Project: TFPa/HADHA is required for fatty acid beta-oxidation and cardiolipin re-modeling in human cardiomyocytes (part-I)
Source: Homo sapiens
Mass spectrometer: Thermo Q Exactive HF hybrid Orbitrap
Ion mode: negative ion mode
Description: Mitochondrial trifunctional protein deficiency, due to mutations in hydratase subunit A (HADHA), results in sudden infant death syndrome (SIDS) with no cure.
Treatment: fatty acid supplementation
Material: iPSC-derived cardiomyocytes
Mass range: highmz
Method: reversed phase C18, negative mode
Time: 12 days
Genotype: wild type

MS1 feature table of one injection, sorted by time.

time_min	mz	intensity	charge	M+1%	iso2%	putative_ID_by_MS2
5.45	1604.1830	1.2e6	1	98	47
5.45	1590.1691	3.7e5	1	92	52
5.47	1274.0402	4.2e5	1	79	40
5.47	1286.0401	1.5e6	-	-	-
5.47	1330.0659	1.4e6	1	89	40
5.47	1654.1997	1.2e6	1	103	57
5.47	1288.0474	5.7e5	-	-	-
5.47	1678.1996	4.2e5	1	103	73
5.47	1228.0199	3.6e5	1	84	33
5.47	1602.1473	2.7e5	-	-	-
5.47	1664.1845	1.8e5	1	90	68
5.47	1558.1186	1.4e5	1	103	-
5.48	1262.0402	1.8e6	1	83	36
5.48	1287.0435	1.2e6	-	-	-
5.48	1304.0505	8.8e5	1	90	42
5.48	1640.1855	5.3e5	1	101	54
5.48	1534.1207	4.3e5	1	92	51
5.48	1603.1527	2.8e5	-	-	-
5.48	1289.0518	2.1e5	1	29	-
5.48	1681.2130	2.0e5	1	44	19
5.48	1260.0241	1.4e5	-	-	-
5.52	1254.0356	1.7e6	1	81	36
5.52	1476.1015	5.3e5	1	81	41
5.52	1510.1211	5.0e5	1	95	52
5.52	1442.0589	1.9e5	1	98	-
5.52	1584.1184	1.4e5	-	-	-
5.52	1502.1166	1.6e6	1	96	47
5.52	1434.0545	4.9e5	1	88	44	C78H151N2O16P2-
5.52	1444.1259	1.7e5	1	91	45
5.52	1638.2056	1.6e5	1	102	-
5.54	1630.1989	1.5e6	1	98	53
5.54	1616.1830	6.4e5	1	91	50
5.54	1522.1209	2.0e5	1	88	52
5.54	1585.1232	1.4e5	-	-	-
5.56	1484.0697	1.7e6	1	92	-
5.56	1526.1167	4.5e5	1	94	-
5.56	1494.1431	3.1e5	1	111	62
5.56	1634.1277	1.8e5	1	117	59
5.56	1556.1518	1.7e5	-	-	-
5.56	1505.0732	2.6e5	1	60	39
5.57	1552.1315	5.1e6	1	98	50
5.57	1578.1463	4.7e5	1	83	49
5.57	1528.1276	4.5e5	1	73	32
5.57	1504.0752	2.4e5	-	-	-
5.58	1535.0884	1.1e7	-	-	-
5.58	1537.0937	2.0e6	-	-	-
5.58	1330.0661	9.5e5	1	89	40
5.58	1492.0740	2.9e5	1	95	-
5.58	1539.0978	1.5e5	-	-	-
5.59	1534.0852	1.1e7	-	-	-
5.59	1536.0914	5.5e6	-	-	-
5.59	1538.0958	5.8e5	-	-	-
5.60	1306.0630	1.5e5	1	66	31
5.61	1510.0856	3.4e6	1	92	46
5.61	1484.1063	1.1e6	1	96	72
5.61	1560.0988	8.4e5	1	99	48
5.61	1556.0629	5.2e5	1	100	52
5.61	1586.1365	1.4e5	1	77	-
5.62	1532.0659	3.0e5	1	98	-
5.64	1460.1077	4.0e5	1	92	-
5.64	1539.1567	1.5e5	1	37	-
5.65	1544.1044	1.6e5	1	94	-
5.66	1518.0879	8.6e5	1	86	-
5.66	1487.0981	5.5e5	1	47	-
5.66	1468.1055	3.3e5	1	101	-
5.66	1516.0694	3.1e5	1	106	-
5.66	1547.1652	2.8e5	1	53	19
5.66	1333.8356	2.6e5	1	72	32
5.66	1536.1355	2.6e5	1	102	97
5.66	1540.0698	1.4e5	1	104	86
5.68	1494.0917	3.7e6	1	92	46
5.68	1520.0993	5.2e5	1	63	-
5.68	1524.0722	4.8e5	1	92	96
5.68	1502.0958	7.0e6	1	97	48
5.68	1476.0799	5.2e5	-	-	-
5.70	1287.0723	4.8e6	1	87	40
5.70	1279.0671	7.6e5	1	88	37
5.70	1477.0836	5.0e5	1	47	18
5.70	1470.1282	1.3e6	1	88	46
5.70	1562.1527	8.9e5	1	98	50
5.70	1544.1424	6.2e5	1	95	59
5.70	1462.1224	3.0e5	1	78	39
5.70	1261.0566	2.6e5	1	92	40
5.70	1554.1347	2.3e5	1	84	52
5.72	1528.1091	5.6e5	1	96	48
5.72	1313.0873	2.7e5	1	89	43
5.75	1496.1441	6.6e5	1	92	-
5.75	1588.1702	2.3e5	1	94	-
5.75	1616.2212	1.9e5	1	93	-
5.75	1488.1361	1.4e5	-	-	-
5.76	1522.1589	5.6e5	1	92	51
5.77	1550.2096	3.2e5	1	93	50
5.77	1536.2009	1.8e5	1	93	54
5.77	1427.0667	1.4e5	-	-	-
5.77	1420.1125	4.3e5	-	-	-
5.78	1498.1541	5.5e5	1	82	41
5.78	1421.1155	3.8e5	1	45	-
5.78	1289.8463	2.2e5	1	72	29
5.78	1328.0873	1.9e5	1	83	42
5.78	1531.1277	1.5e5	-	-	-
